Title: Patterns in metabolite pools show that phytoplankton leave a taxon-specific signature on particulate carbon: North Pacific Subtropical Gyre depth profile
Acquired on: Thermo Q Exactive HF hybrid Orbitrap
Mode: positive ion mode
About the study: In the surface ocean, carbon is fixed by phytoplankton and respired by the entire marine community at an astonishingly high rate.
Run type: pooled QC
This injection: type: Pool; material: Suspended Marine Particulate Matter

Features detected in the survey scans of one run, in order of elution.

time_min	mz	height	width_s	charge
9.81	141.984	5.4e4	5	-
9.81	123.046	2.4e4	3	-
9.82	313.235	5.5e4	3	-
9.82	291.253	5.2e4	3	1
9.82	299.034	4.7e4	3	-
9.82	308.280	2.5e4	3	-
9.83	275.201	4.2e4	5	1
9.83	216.096	3.4e4	5	-
9.83	267.196	3.2e4	5	-
9.83	249.185	2.9e4	6	-
9.83	153.993	2.8e5	397	-
9.83	155.991	7.0e4	491	-
9.83	299.258	2.7e4	3	-
9.85	170.469	8.4e4	3	-
9.85	190.983	4.2e4	2	-
9.85	99.014	2.0e4	6	-
9.85	130.967	2.2e4	5	-
9.86	152.995	2.0e5	476	-
9.86	303.884	8.0e4	5	-
9.86	138.995	6.1e4	383	-
9.86	181.015	6.1e4	25	-
9.86	141.984	4.8e4	3	-
9.86	275.889	4.1e4	5	-
9.86	289.180	3.9e4	3	-
9.86	204.139	3.7e4	5	-
9.86	183.010	2.7e4	14	-
9.86	270.910	2.7e4	3	-
9.86	490.818	2.4e4	3	-
9.87	209.154	2.3e4	8	-
9.88	127.039	8.6e4	2	-
9.88	141.047	7.1e4	2	-
9.88	181.988	4.7e4	180	-
9.88	127.050	2.7e4	3	-
9.88	183.989	2.5e4	10	-
9.89	91.030	6.9e4	7	-
9.89	200.201	4.7e4	3	-
9.90	154.005	2.1e4	302	-
9.91	156.991	1.7e5	27	1
9.91	303.884	1.0e5	2	-
9.91	275.889	4.4e4	2	-
9.91	195.020	3.6e4	300	-
9.91	270.910	2.5e4	3	-
9.91	123.046	2.4e4	5	-
9.91	490.818	2.4e4	3	-
9.92	110.522	2.6e5	443	-
9.92	227.983	5.3e4	6	-
9.92	110.519	4.7e4	358	-
9.92	197.993	2.8e4	4	-
9.92	170.469	8.5e4	2	-
9.92	333.206	2.8e4	4	-
9.92	99.014	2.3e4	3	-
9.92	176.972	2.1e4	4	-
9.95	141.984	4.4e4	3	-
9.97	277.180	1.1e5	3	1
9.97	295.191	6.9e4	3	1
9.97	372.275	5.3e4	3	1
9.97	349.199	2.1e4	3	-
9.98	131.035	2.0e4	19	-
9.99	274.036	4.5e4	5	1
9.99	167.994	2.7e4	6	-
10.00	199.988	3.0e5	61	-
10.00	275.889	1.8e4	2	-
10.00	295.227	1.9e4	17	-
10.02	141.984	3.5e4	3	-
10.02	315.196	1.4e5	3	1
10.02	273.185	2.1e4	3	-
10.03	291.196	3.0e4	3	-
10.04	401.233	7.4e4	3	1
10.04	614.412	4.1e4	5	1
10.05	433.259	2.1e5	2	1
10.05	111.021	1.9e5	5	-
10.05	277.133	2.0e4	2	-
10.05	373.238	2.0e4	3	-
10.07	111.021	2.4e5	3	-
10.07	123.046	2.4e4	7	-
10.07	183.989	2.1e4	7	-
10.07	167.034	2.0e4	3	-
10.07	141.984	2.8e4	3	-
10.09	333.206	1.7e4	4	-
10.09	123.046	2.1e4	4	-
10.10	223.206	3.3e5	3	1
10.10	251.201	3.0e5	3	1
10.10	275.219	9.6e4	3	1
10.10	314.269	5.8e4	3	-
10.10	195.109	4.4e4	3	2
10.10	348.185	2.5e4	3	-
10.10	174.128	2.3e4	552	-
10.10	183.989	1.9e4	10	-
10.11	291.193	9.1e4	3	1
10.11	215.623	2.9e4	3	2
10.11	364.157	2.4e4	3	-
10.11	216.096	4.9e4	16	-
10.12	255.232	2.6e4	6	-
10.13	302.305	2.8e4	3	-
10.13	141.984	2.3e4	4	-
10.15	111.021	2.1e5	4	-
10.15	91.030	7.9e4	7	-
10.15	197.020	2.9e4	242	-
10.16	259.165	5.8e4	3	-
10.16	398.227	5.0e4	3	1
10.16	382.253	4.6e4	3	1
10.16	421.302	2.6e4	3	-
10.18	488.226	3.3e4	4	1
10.18	225.185	2.1e4	8	-
10.18	173.030	5.3e4	391	-
10.18	463.171	1.7e4	4	-
10.19	214.253	7.5e4	3	1
10.19	371.163	2.7e4	4	-
10.19	355.227	2.4e4	3	-
10.19	291.196	1.8e4	5	-
10.20	307.227	2.2e5	3	1
10.20	370.295	8.3e4	3	1
10.20	91.030	7.9e4	4	-
10.20	347.219	6.2e4	3	1
10.20	331.246	2.5e4	3	-
10.20	289.216	4.7e4	3	1
10.21	141.984	2.6e4	5	-
10.22	99.014	2.3e4	14	-
10.23	277.180	2.8e5	3	1
10.23	221.117	9.4e4	3	1
10.23	256.264	2.3e4	6	-
10.24	111.021	1.9e5	7	-
10.24	147.044	5.5e4	3	-
10.24	165.055	2.5e4	3	-
10.24	259.169	2.0e4	3	-
10.25	221.154	1.7e4	6	-
10.25	433.259	1.9e5	3	1
10.25	415.248	2.3e4	3	-
10.26	109.023	1.8e5	453	-
10.27	301.216	1.8e4	3	-
10.27	399.251	2.5e5	3	1
10.27	444.309	2.0e4	3	-
10.30	216.096	3.3e4	5	-
10.30	305.269	1.7e5	3	1
10.30	327.251	1.5e5	3	1
10.30	322.295	9.4e4	3	1
10.30	297.058	6.4e4	3	-
10.30	311.277	6.3e4	3	1
10.30	350.327	2.9e4	3	-
10.31	261.243	1.1e5	3	1
10.31	283.224	7.6e4	3	1
10.31	116.053	7.5e4	4	-
10.31	267.251	6.6e4	3	1
10.31	371.277	1.7e4	3	-
10.32	91.030	7.9e4	6	-
10.32	366.322	2.2e4	3	-
10.32	99.014	2.4e4	2	-
10.32	349.295	2.2e4	3	-
10.33	349.162	1.1e5	3	1
10.33	163.075	8.4e4	3	1
10.33	365.136	4.9e4	3	1
10.33	216.096	3.6e4	3	-
10.33	141.984	2.4e4	8	-
10.34	123.046	2.6e4	17	-
10.34	343.154	2.5e4	3	-
10.34	388.212	2.0e4	3	-
10.35	157.105	3.5e4	316	-
10.35	91.030	7.5e4	2	-
10.36	111.021	1.9e5	3	-
10.36	301.216	2.5e4	3	-
10.37	293.175	5.5e4	3	-
10.37	356.280	2.1e4	3	-
10.38	91.030	6.9e4	2	-
10.39	672.454	4.1e4	5	1
10.40	271.227	9.9e4	6	1
10.40	415.248	2.2e4	3	-
10.41	91.030	7.9e4	4	-
10.41	216.096	3.0e4	6	-
10.43	111.021	2.1e5	3	-
10.43	141.047	4.5e4	3	-
10.43	127.050	4.4e4	2	-
10.44	219.174	3.0e5	4	1
10.45	111.021	1.9e5	3	-
10.45	123.046	1.8e4	2	-
10.46	249.185	2.8e5	3	1
10.46	216.096	3.1e4	7	-
10.47	380.301	2.9e4	7	-
10.47	364.248	1.8e4	6	-
10.47	399.123	1.8e4	3	-
10.47	385.256	1.7e4	8	-
10.48	91.030	8.4e4	3	-
10.49	321.243	2.2e5	3	1
10.49	427.118	1.7e4	3	-
10.50	111.021	1.9e5	5	-
10.51	141.984	2.6e4	12	-
10.52	336.275	3.3e4	7	1
10.53	91.030	7.8e4	4	-
10.54	317.211	4.9e4	3	1
10.54	299.201	2.4e4	3	-
10.54	282.279	2.0e4	6	-
10.55	327.078	2.9e5	3	1
10.55	127.039	7.5e4	2	-
10.55	341.230	3.4e4	8	-
10.55	372.136	3.4e4	3	1
10.55	216.096	3.1e4	6	-
10.55	319.248	1.7e4	8	-
10.56	123.046	2.2e4	2	-
10.56	468.390	1.7e4	3	-
10.57	131.035	1.9e4	24	-
10.57	424.364	3.1e4	4	-
